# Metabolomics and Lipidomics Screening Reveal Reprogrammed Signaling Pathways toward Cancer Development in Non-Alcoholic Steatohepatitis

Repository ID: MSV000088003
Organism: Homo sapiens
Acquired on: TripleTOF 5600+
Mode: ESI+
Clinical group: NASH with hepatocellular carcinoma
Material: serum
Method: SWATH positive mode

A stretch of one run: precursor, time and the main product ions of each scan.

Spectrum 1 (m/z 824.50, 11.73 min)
  215.1382 / 0.368
  343.2114 / 1.000
  427.2869 / 0.290
  810.1998 / 0.280
  810.4454 / 0.289
  813.3651 / 0.357
  815.4567 / 0.400
  817.4089 / 0.290
  820.4494 / 0.444
  822.5085 / 0.703

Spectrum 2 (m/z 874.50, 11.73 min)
  274.0923 / 0.518
  850.5175 / 0.531
  851.4721 / 0.441
  853.0535 / 0.390
  858.4372 / 0.497
  862.5143 / 0.445
  865.4750 / 0.380
  866.5298 / 0.816
  867.5391 / 1.000
  868.5272 / 0.381

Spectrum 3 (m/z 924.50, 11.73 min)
  204.0841 / 0.533
  274.0901 / 1.000
  292.1022 / 0.636
  838.4509 / 0.552
  903.4553 / 0.441
  906.4999 / 0.629
  912.5076 / 0.882
  918.4701 / 0.577
  919.4997 / 0.462
  921.9821 / 0.442

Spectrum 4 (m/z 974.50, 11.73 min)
  951.5644 / 0.625
  953.8094 / 0.764
  954.0938 / 0.733
  954.2265 / 0.560
  954.5298 / 0.567
  959.5181 / 0.535
  959.8094 / 0.587
  959.9585 / 0.571
  960.0969 / 0.688
  971.4723 / 1.000

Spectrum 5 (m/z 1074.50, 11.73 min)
  274.0927 / 0.466
  1052.5237 / 0.484
  1056.2874 / 0.633
  1056.5370 / 0.691
  1056.7781 / 0.844
  1057.0461 / 1.000
  1057.2997 / 0.828
  1057.5525 / 0.491
  1057.8120 / 0.502
  1066.5378 / 0.431

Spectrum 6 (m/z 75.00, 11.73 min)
  51.0238 / 0.077
  53.0027 / 0.237
  58.0300 / 0.072
  58.0656 / 0.111
  59.0494 / 1.000
  60.0495 / 0.144
  61.0285 / 0.348
  65.0380 / 0.136
  69.0467 / 0.163
  70.0668 / 0.079

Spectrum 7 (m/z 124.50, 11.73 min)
  58.0657 / 0.472
  59.0479 / 0.365
  65.0378 / 0.247
  72.0785 / 0.237
  73.0617 / 0.500
  91.0536 / 0.231
  107.0695 / 0.335
  108.0768 / 0.375
  118.0845 / 1.000
  122.0954 / 0.225

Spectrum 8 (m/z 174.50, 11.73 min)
  67.0558 / 0.418
  73.0661 / 0.424
  91.0559 / 0.350
  114.9608 / 0.948
  142.9936 / 1.000
  149.0237 / 0.917
  156.0842 / 0.324
  157.0869 / 0.335
  163.0401 / 0.515
  170.0981 / 0.687

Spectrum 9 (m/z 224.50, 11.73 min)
  149.0224 / 0.990
  159.0643 / 0.272
  167.0720 / 0.270
  173.0787 / 0.297
  205.1577 / 1.000
  206.1634 / 0.370
  207.1676 / 0.283
  217.1059 / 0.237
  219.1771 / 0.249
  220.1826 / 0.315

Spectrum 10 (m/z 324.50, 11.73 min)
  227.1207 / 0.375
  241.0974 / 0.503
  255.1138 / 0.687
  269.1298 / 0.369
  283.1059 / 0.437
  297.1288 / 0.442
  302.2360 / 0.591
  315.1364 / 1.000
  316.1407 / 0.261
  317.1224 / 0.275

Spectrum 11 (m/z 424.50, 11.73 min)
  112.8936 / 0.582
  114.8929 / 0.544
  221.0824 / 0.969
  222.0858 / 0.619
  229.1418 / 0.592
  403.1744 / 0.571
  405.1442 / 0.628
  405.2174 / 0.887
  411.1757 / 1.000
  416.2164 / 0.792

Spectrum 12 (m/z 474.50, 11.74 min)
  73.0467 / 0.256
  147.0656 / 0.385
  207.0324 / 0.329
  341.0164 / 1.000
  342.0200 / 0.362
  343.0131 / 0.273
  429.0872 / 0.493
  445.1197 / 0.511
  459.2086 / 0.309
  464.2179 / 0.344

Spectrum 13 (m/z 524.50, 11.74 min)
  281.0509 / 1.000
  282.0555 / 0.281
  326.9660 / 0.221
  415.0401 / 0.325
  503.1113 / 0.408
  509.2607 / 0.252
  518.3069 / 0.234
  519.1379 / 0.257
  520.1457 / 0.230
  521.1563 / 0.268

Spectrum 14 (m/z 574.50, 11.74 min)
  197.0827 / 0.477
  551.2155 / 1.000
  555.2532 / 0.646
  556.2533 / 0.493
  557.2629 / 0.546
  559.4706 / 0.495
  561.2512 / 0.445
  563.2974 / 0.497
  567.2844 / 0.447
  571.3430 / 0.446

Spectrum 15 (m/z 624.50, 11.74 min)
  355.0700 / 0.667
  356.0739 / 0.263
  414.3012 / 0.315
  605.3291 / 0.484
  606.3477 / 0.313
  607.3380 / 0.338
  608.3643 / 0.195
  610.1826 / 1.000
  611.1797 / 0.748
  612.1886 / 0.587

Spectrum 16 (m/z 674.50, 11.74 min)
  333.1456 / 0.587
  429.0905 / 0.606
  461.1594 / 0.704
  511.1973 / 0.673
  529.2114 / 0.687
  629.2264 / 1.000
  630.2304 / 0.514
  647.2401 / 0.773
  665.2509 / 0.695
  667.3360 / 0.618

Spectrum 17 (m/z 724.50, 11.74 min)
  311.0163 / 0.121
  515.1061 / 0.335
  705.2379 / 0.197
  711.3572 / 0.163
  712.3568 / 0.186
  715.2496 / 0.143
  715.4983 / 0.163
  720.3989 / 0.144
  721.2115 / 1.000
  722.2260 / 0.329

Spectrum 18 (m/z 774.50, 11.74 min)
  751.4077 / 0.279
  752.3777 / 0.270
  755.3870 / 1.000
  756.3838 / 0.271
  758.2260 / 0.443
  759.2244 / 0.299
  760.2222 / 0.399
  760.3911 / 0.371
  761.2394 / 0.289
  761.3957 / 0.335

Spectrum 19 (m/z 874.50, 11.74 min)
  274.0922 / 0.290
  854.4671 / 0.368
  856.7545 / 0.359
  860.7340 / 0.350
  862.4746 / 0.437
  865.4599 / 0.408
  866.5175 / 1.000
  867.5319 / 0.448
  871.4858 / 0.344
  872.4381 / 0.284

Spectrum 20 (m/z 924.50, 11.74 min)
  274.0927 / 1.000
  292.1038 / 0.718
  900.5051 / 0.391
  906.5212 / 0.559
  907.5169 / 0.395
  912.4995 / 0.501
  919.6433 / 0.398
  919.9282 / 0.468
  920.0644 / 0.833
  920.5050 / 0.409

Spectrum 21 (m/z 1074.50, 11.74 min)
  274.0934 / 0.606
  1052.4047 / 0.542
  1056.5381 / 0.793
  1056.7919 / 0.953
  1057.0444 / 1.000
  1057.3020 / 0.835
  1057.5504 / 0.668
  1057.8057 / 0.526
  1066.0264 / 0.446
  1066.5377 / 0.527

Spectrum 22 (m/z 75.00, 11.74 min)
  51.0234 / 0.106
  53.0015 / 0.185
  53.0380 / 0.121
  58.0651 / 0.073
  59.0492 / 1.000
  60.0450 / 0.135
  61.0262 / 0.068
  61.0393 / 0.136
  69.0425 / 0.159
  72.0454 / 0.103

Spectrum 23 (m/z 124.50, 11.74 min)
  58.0647 / 0.363
  59.0488 / 0.588
  65.0371 / 0.424
  73.0654 / 0.399
  77.0389 / 0.207
  108.0779 / 0.191
  118.0853 / 1.000
  121.0266 / 0.259
  121.0780 / 0.193
  122.0936 / 0.251

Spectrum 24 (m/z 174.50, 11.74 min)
  84.9590 / 0.278
  114.9603 / 0.727
  135.0425 / 0.477
  135.1018 / 0.318
  141.9584 / 0.368
  142.9924 / 1.000
  149.0217 / 0.878
  162.1144 / 0.357
  163.0383 / 0.708
  170.0995 / 0.321

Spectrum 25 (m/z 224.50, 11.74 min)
  91.0535 / 0.155
  140.9994 / 0.162
  149.0229 / 0.669
  159.0689 / 0.309
  167.0676 / 0.269
  205.1594 / 1.000
  206.1594 / 0.363
  207.1734 / 0.153
  217.1032 / 0.160
  220.1808 / 0.311

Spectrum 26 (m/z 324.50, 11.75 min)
  227.1203 / 0.298
  241.0974 / 0.462
  255.1148 / 0.506
  269.1270 / 0.310
  283.1079 / 0.518
  287.1380 / 0.519
  297.1259 / 0.448
  301.1205 / 0.312
  302.2361 / 0.604
  315.1368 / 1.000

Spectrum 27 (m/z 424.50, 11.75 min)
  149.0220 / 0.500
  171.1276 / 0.418
  185.1202 / 0.490
  229.1456 / 0.500
  403.1890 / 0.468
  409.2061 / 1.000
  413.1868 / 0.533
  414.3081 / 0.669
  415.2444 / 0.653
  417.1822 / 0.515

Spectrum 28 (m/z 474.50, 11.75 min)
  147.0640 / 0.426
  221.0848 / 0.375
  341.0185 / 0.914
  342.0158 / 0.549
  369.1262 / 0.440
  429.0835 / 0.638
  431.0896 / 0.401
  445.1194 / 1.000
  446.1241 / 0.458
  464.2195 / 0.604

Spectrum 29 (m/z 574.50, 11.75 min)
  551.2363 / 0.792
  552.2145 / 0.761
  555.2558 / 1.000
  559.4781 / 0.578
  561.4802 / 0.613
  563.2795 / 0.772
  565.2566 / 0.801
  569.1981 / 0.537
  569.2962 / 0.664
  572.2617 / 0.540

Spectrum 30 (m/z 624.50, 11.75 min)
  221.0870 / 0.250
  355.0750 / 0.693
  356.0739 / 0.233
  357.0725 / 0.288
  605.3365 / 0.424
  608.3633 / 0.217
  610.1866 / 1.000
  611.1877 / 0.617
  612.1810 / 0.438
  613.1953 / 0.213

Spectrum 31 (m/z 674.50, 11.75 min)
  333.1469 / 0.543
  461.1595 / 0.688
  511.1882 / 0.621
  529.2073 / 0.684
  629.2316 / 1.000
  630.2320 / 0.562
  651.3257 / 0.602
  665.2670 / 0.549
  667.8650 / 0.608
  668.2881 / 0.507

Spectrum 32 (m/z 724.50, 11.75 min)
  245.0731 / 0.131
  515.1029 / 0.275
  517.1221 / 0.230
  705.2513 / 0.148
  711.3602 / 0.290
  717.4117 / 0.149
  718.4528 / 0.171
  720.3882 / 0.183
  721.2132 / 1.000
  722.2161 / 0.371

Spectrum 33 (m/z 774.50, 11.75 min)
  751.2061 / 0.220
  751.3048 / 0.206
  751.4104 / 0.343
  755.3792 / 1.000
  756.3936 / 0.449
  757.3442 / 0.249
  758.3784 / 0.283
  759.2271 / 0.346
  760.4071 / 0.193
  767.3971 / 0.228

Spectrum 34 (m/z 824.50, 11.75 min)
  343.2057 / 1.000
  802.4347 / 0.425
  804.8117 / 0.437
  810.0643 / 0.789
  810.1898 / 0.496
  810.3170 / 0.524
  810.5597 / 0.418
  815.1956 / 0.516
  815.3237 / 0.716
  822.5015 / 0.739

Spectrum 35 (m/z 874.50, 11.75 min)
  274.0928 / 0.473
  292.1031 / 0.351
  855.4568 / 0.354
  862.4688 / 0.277
  864.3095 / 0.324
  866.5281 / 1.000
  867.5330 / 0.520
  868.5150 / 0.335
  868.7944 / 0.298
  871.4763 / 0.440

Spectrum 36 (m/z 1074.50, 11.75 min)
  274.0934 / 0.836
  1052.2853 / 0.456
  1052.3999 / 0.622
  1052.5267 / 0.438
  1056.2941 / 0.497
  1056.5369 / 0.731
  1056.7864 / 1.000
  1057.0555 / 0.847
  1057.2994 / 0.821
  1057.5526 / 0.785

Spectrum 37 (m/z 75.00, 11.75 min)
  53.0003 / 0.135
  53.0381 / 0.093
  56.0478 / 0.085
  59.0486 / 1.000
  60.0460 / 0.044
  60.0820 / 0.067
  61.0284 / 0.155
  67.0565 / 0.046
  69.0476 / 0.112
  70.0641 / 0.071

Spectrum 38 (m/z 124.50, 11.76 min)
  58.0644 / 0.903
  59.0494 / 0.881
  65.0373 / 0.524
  72.0799 / 0.335
  73.0627 / 0.537
  77.0381 / 0.475
  91.0531 / 0.413
  93.0566 / 0.333
  94.0645 / 0.344
  118.0856 / 1.000

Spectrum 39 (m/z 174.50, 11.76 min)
  91.0537 / 0.302
  93.0695 / 0.272
  96.9516 / 0.225
  114.9624 / 1.000
  142.9951 / 0.801
  149.0260 / 0.880
  156.0839 / 0.327
  163.0427 / 0.247
  163.1272 / 0.224
  171.0253 / 0.355

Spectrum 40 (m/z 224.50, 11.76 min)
  145.1021 / 0.267
  149.0240 / 0.968
  159.0682 / 0.500
  204.1434 / 0.208
  205.1212 / 0.229
  205.1588 / 1.000
  206.1668 / 0.300
  214.0899 / 0.249
  219.1759 / 0.309
  220.1846 / 0.309

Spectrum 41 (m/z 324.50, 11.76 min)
  215.1181 / 0.313
  227.1167 / 0.369
  241.0967 / 0.568
  253.1336 / 0.278
  255.1120 / 0.511
  283.1043 / 0.343
  287.1362 / 0.345
  301.1342 / 0.288
  302.2290 / 0.522
  315.1323 / 1.000

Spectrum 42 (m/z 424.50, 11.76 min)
  112.8942 / 0.590
  185.1165 / 0.578
  295.1051 / 0.648
  385.1617 / 0.568
  389.2371 / 0.529
  403.1747 / 0.562
  409.1868 / 0.645
  411.2147 / 0.898
  414.2977 / 1.000
  415.2458 / 0.940

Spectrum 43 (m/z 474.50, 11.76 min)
  147.0634 / 0.370
  341.0199 / 1.000
  342.0194 / 0.431
  429.0893 / 0.681
  430.0906 / 0.418
  445.1204 / 0.696
  446.1262 / 0.382
  447.1193 / 0.328
  462.1510 / 0.408
  464.2154 / 0.384

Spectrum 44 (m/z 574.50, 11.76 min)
  553.2274 / 0.768
  555.2399 / 0.626
  556.2773 / 0.568
  557.0936 / 0.478
  560.4753 / 0.478
  561.2682 / 0.534
  561.4898 / 0.756
  562.3060 / 0.480
  569.2829 / 1.000
  572.2924 / 0.520

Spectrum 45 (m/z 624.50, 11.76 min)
  355.0702 / 0.741
  356.0702 / 0.341
  357.0734 / 0.226
  414.2909 / 0.259
  605.3297 / 0.299
  610.1862 / 1.000
  611.1793 / 0.532
  612.1790 / 0.524
  613.1817 / 0.243
  614.3527 / 0.229

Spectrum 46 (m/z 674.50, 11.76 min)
  333.1443 / 0.736
  461.1554 / 0.775
  479.1701 / 0.613
  547.2166 / 0.776
  629.2239 / 1.000
  651.3155 / 0.641
  657.2423 / 0.667
  665.2643 / 0.722
  666.2594 / 0.563
  667.3348 / 0.905

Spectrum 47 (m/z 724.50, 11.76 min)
  311.0188 / 0.202
  515.1041 / 0.396
  703.2433 / 0.153
  711.3599 / 0.409
  713.3361 / 0.174
  715.3511 / 0.146
  719.3477 / 0.160
  720.2865 / 0.148
  721.2039 / 1.000
  722.2153 / 0.319

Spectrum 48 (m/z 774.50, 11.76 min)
  751.2072 / 0.332
  751.3104 / 0.444
  755.3796 / 1.000
  756.3918 / 0.539
  757.3666 / 0.385
  758.2062 / 0.335
  759.2292 / 0.369
  763.4296 / 0.309
  769.3683 / 0.457
  770.4118 / 0.310

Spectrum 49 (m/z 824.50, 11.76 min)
  343.2087 / 1.000
  801.3964 / 0.533
  805.0651 / 0.350
  809.9404 / 0.483
  810.0660 / 0.634
  810.1920 / 0.378
  810.3146 / 0.439
  815.3224 / 0.460
  815.4317 / 0.450
  822.4962 / 0.868

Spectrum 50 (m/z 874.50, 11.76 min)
  274.0925 / 0.678
  852.6943 / 0.495
  854.4195 / 0.473
  860.4623 / 0.441
  861.4235 / 0.429
  862.4924 / 0.489
  865.4027 / 0.463
  866.5240 / 1.000
  867.5052 / 0.780
  869.4479 / 0.581

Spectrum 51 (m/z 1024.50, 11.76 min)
  204.0846 / 0.347
  274.0903 / 0.847
  292.1017 / 0.421
  343.2086 / 0.858
  1003.5923 / 0.294
  1005.1506 / 0.329
  1005.8495 / 0.319
  1013.5396 / 0.306
  1015.5070 / 1.000
  1016.4929 / 0.405

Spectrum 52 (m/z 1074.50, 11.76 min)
  274.0931 / 1.000
  292.1041 / 0.462
  1056.2904 / 0.464
  1056.5289 / 0.670
  1056.8026 / 0.728
  1057.0549 / 0.456
  1057.3015 / 0.664
  1057.5430 / 0.436
  1057.8032 / 0.408
  1072.9114 / 0.458

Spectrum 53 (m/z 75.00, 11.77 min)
  51.0200 / 0.062
  53.0001 / 0.069
  56.0470 / 0.060
  59.0474 / 1.000
  60.0503 / 0.107
  60.0786 / 0.068
  61.0299 / 0.125
  65.0372 / 0.058
  69.0429 / 0.115
  70.0651 / 0.067

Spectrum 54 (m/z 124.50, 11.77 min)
  58.0644 / 0.408
  59.0495 / 0.644
  65.0379 / 0.365
  73.0650 / 0.416
  93.0346 / 0.284
  108.0793 / 0.249
  117.0691 / 0.409
  118.0872 / 1.000
  121.0279 / 0.489
  122.0956 / 0.500

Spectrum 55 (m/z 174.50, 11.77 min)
  84.9613 / 0.315
  91.0552 / 0.305
  93.0678 / 0.330
  96.9527 / 0.329
  105.0709 / 0.298
  114.9611 / 1.000
  141.9601 / 0.366
  142.9934 / 0.771
  149.0244 / 0.550
  170.1037 / 0.360

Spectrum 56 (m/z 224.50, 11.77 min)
  91.0555 / 0.192
  119.0851 / 0.185
  129.0694 / 0.230
  145.1013 / 0.249
  149.0225 / 0.871
  159.0659 / 0.298
  163.0394 / 0.210
  205.1587 / 1.000
  207.1723 / 0.220
  220.1802 / 0.485

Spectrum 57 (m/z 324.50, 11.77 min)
  215.1201 / 0.829
  227.1174 / 0.455
  255.1155 / 0.673
  269.1298 / 0.379
  283.1104 / 0.524
  287.1389 / 0.438
  297.1260 / 0.467
  301.1349 / 0.396
  302.2328 / 0.500
  315.1323 / 1.000

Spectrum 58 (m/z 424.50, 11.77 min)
  207.0334 / 0.607
  221.0853 / 0.820
  295.1034 / 0.662
  399.3507 / 0.532
  405.2215 / 1.000
  409.1929 / 0.800
  410.1766 / 0.521
  414.3006 / 0.634
  415.2543 / 0.523
  417.1957 / 0.636

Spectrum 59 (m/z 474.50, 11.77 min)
  147.0644 / 0.400
  221.0829 / 0.462
  295.1050 / 0.314
  341.0200 / 0.973
  342.0166 / 0.381
  343.0173 / 0.291
  429.0904 / 0.488
  445.1189 / 1.000
  446.1157 / 0.291
  447.1212 / 0.317

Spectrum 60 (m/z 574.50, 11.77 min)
  371.2506 / 0.644
  551.2230 / 1.000
  554.2386 / 0.638
  559.4625 / 0.638
  560.3165 / 0.612
  560.3524 / 0.550
  560.4777 / 0.642
  561.3161 / 0.642
  569.2640 / 0.767
  572.2606 / 0.833

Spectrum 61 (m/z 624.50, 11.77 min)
  221.0857 / 0.174
  281.0524 / 0.161
  355.0699 / 0.496
  356.0761 / 0.163
  605.3372 / 0.196
  610.1862 / 1.000
  611.1857 / 0.652
  612.1871 / 0.414
  613.1883 / 0.181
  621.2421 / 0.198

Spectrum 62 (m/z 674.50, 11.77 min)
  429.0886 / 0.571
  461.1590 / 0.731
  511.2041 / 0.597
  529.1991 / 0.743
  530.2120 / 0.566
  629.2303 / 1.000
  647.2301 / 0.552
  665.2645 / 0.544
  667.3188 / 0.649
  668.2617 / 0.621

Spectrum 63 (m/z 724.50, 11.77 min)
  515.1066 / 0.379
  517.1229 / 0.259
  702.3785 / 0.156
  705.2404 / 0.157
  705.3998 / 0.177
  709.3428 / 0.185
  711.3588 / 0.348
  720.2814 / 0.282
  721.2105 / 1.000
  722.2125 / 0.422

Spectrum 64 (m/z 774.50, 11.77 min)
  751.3015 / 0.305
  751.4205 / 0.245
  751.7437 / 0.278
  755.3841 / 1.000
  757.3817 / 0.345
  758.2391 / 0.266
  758.4028 / 0.240
  759.2216 / 0.293
  763.4454 / 0.294
  769.3449 / 0.221

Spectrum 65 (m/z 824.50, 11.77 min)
  343.2084 / 1.000
  809.9459 / 0.608
  810.1978 / 0.456
  810.3204 / 0.439
  815.0804 / 0.425
  815.2006 / 0.526
  815.3289 / 0.474
  815.4487 / 0.407
  815.5754 / 0.433
  822.5037 / 0.792

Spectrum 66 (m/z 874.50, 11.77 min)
  274.0909 / 0.907
  854.5964 / 0.554
  855.2200 / 0.688
  855.5939 / 0.509
  857.4290 / 0.482
  860.0908 / 0.498
  860.4675 / 0.484
  866.5364 / 1.000
  867.5417 / 0.573
  871.4426 / 0.485

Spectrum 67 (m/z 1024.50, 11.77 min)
  274.0910 / 1.000
  343.2067 / 0.678
  1001.9649 / 0.395
  1003.4103 / 0.442
  1007.2412 / 0.457
  1007.9779 / 0.584
  1011.8564 / 0.400
  1012.8763 / 0.425
  1015.5209 / 0.745
  1016.5019 / 0.701

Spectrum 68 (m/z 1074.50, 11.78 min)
  274.0947 / 1.000
  292.1016 / 0.585
  1052.5298 / 0.362
  1056.5334 / 0.612
  1056.7750 / 0.744
  1057.0392 / 0.653
  1057.2942 / 0.398
  1066.2773 / 0.337
  1072.7468 / 0.370
  1072.9137 / 0.500

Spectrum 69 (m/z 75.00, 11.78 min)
  53.0026 / 0.104
  53.0395 / 0.062
  59.0486 / 1.000
  60.0517 / 0.071
  60.0793 / 0.053
  61.0385 / 0.143
  65.0403 / 0.110
  69.0447 / 0.260
  70.0659 / 0.071
  72.0804 / 0.073

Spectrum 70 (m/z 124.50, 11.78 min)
  58.0653 / 0.589
  59.0494 / 0.463
  59.0730 / 0.352
  65.0397 / 0.369
  73.0644 / 0.491
  77.0384 / 0.381
  91.0552 / 0.302
  107.0713 / 0.291
  118.0885 / 1.000
  121.0289 / 0.425

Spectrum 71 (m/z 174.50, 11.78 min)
  91.0536 / 0.278
  114.9620 / 1.000
  115.0577 / 0.336
  135.1067 / 0.280
  142.0798 / 0.302
  142.9955 / 0.874
  149.0240 / 0.772
  163.0405 / 0.291
  164.1137 / 0.355
  171.0248 / 0.273

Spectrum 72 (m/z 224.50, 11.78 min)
  129.0660 / 0.205
  145.1004 / 0.234
  149.0220 / 0.658
  159.0625 / 0.271
  177.1290 / 0.268
  205.1570 / 1.000
  207.1648 / 0.230
  217.1035 / 0.234
  219.1722 / 0.216
  220.1796 / 0.345

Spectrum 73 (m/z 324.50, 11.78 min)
  213.1057 / 0.232
  215.1193 / 0.785
  227.1179 / 0.319
  241.0948 / 0.272
  255.1121 / 0.338
  283.1103 / 0.255
  287.1373 / 0.364
  302.2299 / 0.230
  313.1320 / 0.266
  315.1329 / 1.000

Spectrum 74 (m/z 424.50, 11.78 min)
  112.8963 / 0.588
  147.0697 / 0.584
  185.1180 / 0.897
  207.0307 / 0.831
  221.0826 / 0.508
  295.1078 / 0.871
  409.1875 / 0.617
  409.2875 / 0.665
  414.2447 / 0.712
  415.2274 / 1.000

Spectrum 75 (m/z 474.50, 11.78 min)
  341.0153 / 0.771
  369.1236 / 0.376
  429.0876 / 0.517
  430.0835 / 0.292
  445.1197 / 1.000
  446.1228 / 0.386
  447.1147 / 0.426
  461.1912 / 0.275
  464.2207 / 0.282
  466.2035 / 0.287

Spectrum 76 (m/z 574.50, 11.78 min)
  197.0816 / 0.642
  544.2325 / 0.660
  551.2391 / 0.641
  555.2483 / 1.000
  561.2502 / 0.745
  563.2645 / 0.626
  564.2238 / 0.600
  565.3577 / 0.696
  567.3133 / 0.870
  568.3341 / 0.767

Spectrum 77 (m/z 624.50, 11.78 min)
  355.0686 / 0.760
  356.0760 / 0.186
  357.0703 / 0.203
  605.3354 / 0.389
  606.3450 / 0.240
  610.1900 / 1.000
  611.1857 / 0.962
  612.1824 / 0.310
  613.1781 / 0.189
  619.3033 / 0.198

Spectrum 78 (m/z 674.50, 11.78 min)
  333.1413 / 0.642
  461.1556 / 0.929
  479.1633 / 0.805
  511.1955 / 0.719
  529.2094 / 1.000
  547.2162 / 0.721
  629.2208 / 0.996
  647.2323 / 0.823
  657.2463 / 0.661
  665.2490 / 0.654

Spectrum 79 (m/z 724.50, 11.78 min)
  187.1076 / 0.152
  311.0147 / 0.195
  515.0996 / 0.520
  517.1175 / 0.213
  711.3544 / 0.249
  717.3841 / 0.237
  719.2333 / 0.178
  720.0599 / 0.212
  721.2115 / 1.000
  722.2068 / 0.368

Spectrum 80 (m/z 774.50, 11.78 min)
  292.1026 / 0.294
  751.4088 / 0.565
  753.3783 / 0.298
  754.4178 / 0.283
  755.3658 / 1.000
  756.3962 / 0.310
  757.3550 / 0.447
  760.2082 / 0.293
  760.3984 / 0.275
  762.4279 / 0.328

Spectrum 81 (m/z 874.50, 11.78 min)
  274.0924 / 0.914
  834.7180 / 0.386
  851.3600 / 0.436
  855.4711 / 0.413
  860.2205 / 0.510
  861.3321 / 0.402
  861.4609 / 0.459
  863.5111 / 0.553
  866.5364 / 1.000
  871.4489 / 0.394

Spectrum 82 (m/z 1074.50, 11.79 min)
  274.0929 / 1.000
  292.1015 / 0.535
  1052.5165 / 0.451
  1052.7621 / 0.434
  1056.5283 / 0.927
  1056.7997 / 0.822
  1057.0544 / 0.767
  1057.5458 / 0.505
  1057.8164 / 0.617
  1072.7487 / 0.525

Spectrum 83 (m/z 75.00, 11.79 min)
  53.0016 / 0.196
  53.0383 / 0.118
  54.0409 / 0.086
  56.0448 / 0.105
  59.0490 / 1.000
  60.0484 / 0.156
  60.0778 / 0.078
  61.0270 / 0.049
  69.0456 / 0.134
  70.0628 / 0.065

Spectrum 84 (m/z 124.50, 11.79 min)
  58.0668 / 0.434
  59.0494 / 0.671
  65.0377 / 0.363
  72.0829 / 0.281
  73.0646 / 0.371
  93.0595 / 0.188
  108.0813 / 0.374
  118.0883 / 1.000
  119.0894 / 0.170
  122.0964 / 0.189

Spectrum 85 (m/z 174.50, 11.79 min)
  73.0642 / 0.345
  77.0372 / 0.304
  91.0516 / 0.391
  96.9487 / 0.560
  114.9601 / 1.000
  135.0416 / 0.280
  142.9928 / 0.762
  149.0223 / 0.515
  149.1130 / 0.340
  170.0974 / 0.284

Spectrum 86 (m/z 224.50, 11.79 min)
  119.0846 / 0.232
  129.0712 / 0.184
  149.0228 / 0.923
  157.1112 / 0.194
  159.0620 / 0.302
  195.1359 / 0.205
  205.1581 / 1.000
  206.1616 / 0.232
  217.1060 / 0.284
  220.1819 / 0.315

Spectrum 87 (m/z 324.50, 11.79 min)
  215.1172 / 1.000
  227.1182 / 0.411
  241.0991 / 0.265
  255.1109 / 0.442
  269.1265 / 0.238
  283.1065 / 0.288
  287.1345 / 0.385
  297.1214 / 0.375
  302.2319 / 0.301
  315.1302 / 0.838

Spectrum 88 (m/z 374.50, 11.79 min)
  149.0224 / 1.000
  199.9226 / 0.274
  266.9986 / 0.331
  355.0700 / 0.879
  356.0728 / 0.288
  357.0697 / 0.342
  363.1741 / 0.297
  365.1581 / 0.497
  367.1857 / 0.340
  371.1052 / 0.461

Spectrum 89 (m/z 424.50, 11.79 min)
  177.1153 / 0.577
  295.1001 / 0.543
  401.1678 / 0.587
  403.1809 / 0.562
  407.1464 / 0.592
  409.1711 / 0.594
  410.2321 / 0.663
  411.1924 / 0.569
  413.2552 / 0.525
  414.3006 / 1.000

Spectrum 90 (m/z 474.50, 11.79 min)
  221.0843 / 0.258
  341.0169 / 0.722
  342.0146 / 0.290
  369.1229 / 0.232
  429.0862 / 0.582
  430.0885 / 0.222
  445.1180 / 1.000
  446.1171 / 0.449
  447.1199 / 0.335
  458.2046 / 0.237

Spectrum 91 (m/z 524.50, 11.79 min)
  281.0515 / 1.000
  282.0528 / 0.345
  415.0347 / 0.268
  501.2473 / 0.250
  503.1124 / 0.551
  505.2337 / 0.257
  507.2533 / 0.240
  511.2492 / 0.288
  519.1418 / 0.243
  521.1783 / 0.249

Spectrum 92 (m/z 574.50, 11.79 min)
  551.1985 / 0.476
  556.2572 / 0.448
  558.0867 / 0.415
  561.2908 / 1.000
  564.3492 / 0.647
  565.2418 / 0.417
  566.2651 / 0.451
  569.3034 / 0.358
  571.1974 / 0.356
  572.2746 / 0.455

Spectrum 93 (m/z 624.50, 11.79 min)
  221.0845 / 0.255
  355.0705 / 0.857
  356.0738 / 0.335
  414.3032 / 0.215
  605.3188 / 0.195
  610.1938 / 1.000
  611.1746 / 0.558
  611.3398 / 0.186
  612.1870 / 0.425
  613.3269 / 0.261

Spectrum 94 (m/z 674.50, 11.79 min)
  315.1006 / 0.554
  461.1593 / 0.582
  479.1702 / 0.531
  529.2063 / 0.604
  629.2267 / 1.000
  657.2468 / 0.504
  657.3459 / 0.495
  664.3755 / 0.498
  665.2661 / 0.720
  667.3311 / 0.808

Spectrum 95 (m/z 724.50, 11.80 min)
  311.0196 / 0.214
  515.1075 / 0.457
  517.1168 / 0.227
  705.2396 / 0.168
  711.3613 / 0.186
  713.3151 / 0.159
  715.3768 / 0.209
  720.2846 / 0.250
  721.2045 / 1.000
  722.2299 / 0.443

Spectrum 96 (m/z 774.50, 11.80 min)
  751.1857 / 0.322
  751.3027 / 0.477
  751.4038 / 0.385
  755.3808 / 1.000
  756.3820 / 0.875
  757.3857 / 0.290
  758.2441 / 0.668
  759.2290 / 0.313
  760.2332 / 0.576
  760.7717 / 0.323

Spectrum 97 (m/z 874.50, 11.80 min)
  274.0917 / 1.000
  292.1051 / 0.886
  855.2120 / 0.466
  860.0950 / 0.432
  860.3404 / 0.444
  860.7064 / 0.422
  861.0385 / 0.430
  862.3117 / 0.456
  862.4899 / 0.711
  866.5308 / 0.794

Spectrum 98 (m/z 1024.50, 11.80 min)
  204.0871 / 0.617
  274.0936 / 1.000
  343.2096 / 0.740
  1005.5052 / 0.475
  1009.5134 / 0.786
  1012.8715 / 0.496
  1015.5228 / 0.840
  1017.5262 / 0.580
  1020.3420 / 0.478
  1022.4486 / 0.497

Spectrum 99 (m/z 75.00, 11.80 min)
  51.0242 / 0.053
  53.0388 / 0.081
  55.0532 / 0.050
  56.0451 / 0.073
  58.8743 / 0.072
  59.0484 / 1.000
  60.0507 / 0.110
  61.0332 / 0.203
  69.0441 / 0.098
  70.0636 / 0.072

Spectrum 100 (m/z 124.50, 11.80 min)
  55.0520 / 0.123
  58.0644 / 0.466
  59.0472 / 0.305
  65.0379 / 0.189
  73.0637 / 0.228
  91.0527 / 0.125
  108.0767 / 0.130
  118.0845 / 1.000
  121.0272 / 0.319
  122.0971 / 0.192

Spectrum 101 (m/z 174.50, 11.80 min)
  114.9596 / 0.718
  117.0672 / 0.271
  121.0995 / 0.324
  135.0429 / 0.426
  135.1043 / 0.343
  142.9925 / 1.000
  149.0205 / 0.728
  163.0400 / 0.312
  163.1237 / 0.344
  171.1448 / 0.269

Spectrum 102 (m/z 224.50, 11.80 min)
  129.0707 / 0.136
  149.0241 / 0.609
  159.0672 / 0.249
  165.0565 / 0.220
  204.0898 / 0.151
  205.1600 / 1.000
  206.1627 / 0.177
  207.1696 / 0.184
  217.1096 / 0.257
  220.1841 / 0.259

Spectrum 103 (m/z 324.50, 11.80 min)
  187.1267 / 0.201
  215.1191 / 1.000
  227.1197 / 0.367
  241.0981 / 0.306
  255.1135 / 0.392
  269.1307 / 0.233
  287.1408 / 0.325
  297.1257 / 0.378
  302.2375 / 0.260
  315.1361 / 0.783

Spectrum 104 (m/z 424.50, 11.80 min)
  133.0889 / 0.412
  221.0820 / 0.361
  295.1018 / 0.503
  389.2533 / 0.409
  405.2126 / 0.403
  409.1793 / 0.390
  411.1924 / 0.550
  414.2916 / 1.000
  415.2248 / 0.479
  417.1852 / 0.551

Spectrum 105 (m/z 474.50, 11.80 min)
  147.0645 / 0.340
  207.0321 / 0.295
  341.0175 / 0.793
  342.0220 / 0.336
  429.0867 / 0.688
  430.0860 / 0.266
  445.1189 / 1.000
  446.1223 / 0.315
  447.1223 / 0.383
  462.1430 / 0.334

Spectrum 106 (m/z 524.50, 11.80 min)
  147.0642 / 0.196
  221.0853 / 0.180
  281.0543 / 1.000
  282.0565 / 0.283
  283.0510 / 0.201
  299.0616 / 0.145
  415.0426 / 0.178
  503.1163 / 0.224
  504.1198 / 0.188
  519.1434 / 0.283

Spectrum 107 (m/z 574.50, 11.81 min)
  197.0814 / 0.481
  554.2841 / 0.562
  557.1010 / 0.639
  557.2715 / 0.713
  559.4774 / 1.000
  561.2955 / 0.510
  562.2569 / 0.491
  565.3322 / 0.799
  569.2928 / 0.550
  572.2111 / 0.476

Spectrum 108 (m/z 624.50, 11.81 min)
  355.0703 / 0.701
  601.2997 / 0.252
  605.2772 / 0.268
  606.3262 / 0.268
  607.3170 / 0.254
  609.2761 / 0.240
  610.1813 / 1.000
  611.1810 / 0.759
  612.1851 / 0.589
  617.4572 / 0.327

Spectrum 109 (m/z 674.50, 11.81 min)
  429.0866 / 0.595
  461.1557 / 0.902
  529.2107 / 0.930
  629.2186 / 1.000
  630.2361 / 0.827
  647.2318 / 0.673
  661.3563 / 0.733
  663.9608 / 0.574
  665.2484 / 0.672
  672.1661 / 0.580

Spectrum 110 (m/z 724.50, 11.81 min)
  515.1001 / 0.642
  517.1172 / 0.269
  705.2324 / 0.249
  706.3440 / 0.189
  711.3481 / 0.325
  715.3848 / 0.191
  715.6182 / 0.191
  720.4007 / 0.210
  721.2178 / 1.000
  722.2181 / 0.550

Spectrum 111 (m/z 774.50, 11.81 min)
  751.3064 / 0.421
  751.4122 / 0.945
  751.5251 / 0.549
  753.3795 / 0.675
  755.3875 / 1.000
  756.3848 / 0.935
  757.3723 / 0.667
  759.2248 / 0.628
  759.4163 / 0.396
  767.3821 / 0.683

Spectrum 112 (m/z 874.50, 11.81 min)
  274.0909 / 1.000
  292.1030 / 0.469
  857.5325 / 0.639
  860.5739 / 0.453
  862.4768 / 0.453
  866.5156 / 0.591
  867.5339 / 0.494
  868.5280 / 0.464
  868.7892 / 0.364
  872.4871 / 0.443

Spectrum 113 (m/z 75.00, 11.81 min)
  52.0302 / 0.065
  53.0006 / 0.185
  53.0375 / 0.206
  59.0487 / 1.000
  60.0472 / 0.047
  61.0327 / 0.169
  61.0455 / 0.058
  69.0446 / 0.062
  72.0804 / 0.050

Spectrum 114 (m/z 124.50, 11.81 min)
  58.0648 / 0.910
  59.0495 / 0.542
  65.0375 / 0.391
  73.0656 / 0.335
  77.0374 / 0.263
  79.0527 / 0.286
  81.0691 / 0.255
  107.0725 / 0.253
  118.0851 / 1.000
  121.0281 / 0.481

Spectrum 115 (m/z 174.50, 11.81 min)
  93.0667 / 0.398
  96.9496 / 0.398
  114.9599 / 1.000
  123.0786 / 0.406
  135.0439 / 0.904
  135.1010 / 0.576
  142.9916 / 0.901
  149.0230 / 0.975
  162.1195 / 0.500
  163.0394 / 0.493

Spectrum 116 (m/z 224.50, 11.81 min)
  77.0401 / 0.271
  91.0548 / 0.311
  145.1014 / 0.285
  149.0258 / 0.527
  159.0677 / 0.352
  177.1291 / 0.292
  205.1598 / 1.000
  206.1596 / 0.292
  219.1760 / 0.337
  220.1844 / 0.299

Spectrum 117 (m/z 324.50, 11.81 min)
  215.1172 / 1.000
  227.1199 / 0.348
  241.0984 / 0.239
  255.1117 / 0.384
  269.1270 / 0.300
  270.1230 / 0.229
  287.1374 / 0.269
  297.1249 / 0.379
  315.1326 / 0.815
  316.1372 / 0.208

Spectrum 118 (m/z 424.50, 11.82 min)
  221.0875 / 0.607
  255.1912 / 0.599
  295.1027 / 0.667
  405.2250 / 1.000
  406.1430 / 0.620
  409.1738 / 0.927
  411.1955 / 0.704
  415.1451 / 0.564
  415.2484 / 0.688
  417.1939 / 0.588
